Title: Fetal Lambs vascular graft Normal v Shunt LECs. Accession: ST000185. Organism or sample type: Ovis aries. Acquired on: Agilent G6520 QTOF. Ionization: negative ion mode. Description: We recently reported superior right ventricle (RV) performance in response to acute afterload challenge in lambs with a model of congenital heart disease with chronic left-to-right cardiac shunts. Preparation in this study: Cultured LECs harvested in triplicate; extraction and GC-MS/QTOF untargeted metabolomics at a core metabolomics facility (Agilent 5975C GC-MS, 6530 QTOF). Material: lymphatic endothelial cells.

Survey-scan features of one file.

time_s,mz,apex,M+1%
1625,283.264,6.7e3,22
1631,194.899,2.2e3,-
1635,300.991,2.0e3,-
1639,337.898,1.7e3,-
1641,194.894,2.0e3,-
1643,194.934,1.8e3,-
1652,235.019,2.8e3,-
1655,286.912,1.9e3,-
1656,263.035,5.9e3,-
1659,412.831,2.8e3,-
1663,235.024,2.6e3,-
1665,194.931,1.7e3,-
1669,282.251,1.7e3,-
1671,194.899,2.4e3,-
1672,476.840,2.1e3,-
1675,414.862,2.0e3,-
1678,208.934,1.6e3,-
1679,194.933,1.8e3,-
1682,235.019,2.8e3,-
1682,171.137,1.9e3,-
1685,302.988,1.9e3,-
1686,194.896,2.3e3,-
1687,1031.979,1.7e3,-
1692,235.020,2.8e3,-
1695,235.001,3.0e3,19
1695,194.899,2.4e3,-
1702,235.021,3.1e3,-
1704,194.896,2.3e3,-
1705,176.045,2.8e3,-
1707,59.014,2.8e3,-
1709,194.932,1.8e3,-
1713,258.920,2.0e3,-
1714,207.068,8.6e3,-
1715,286.914,1.9e3,-
1716,235.018,3.0e3,-
1717,302.988,2.2e3,-
1717,414.863,1.8e3,-
1725,352.854,1.9e3,-
1729,476.843,1.8e3,-
1729,233.044,1.7e3,-
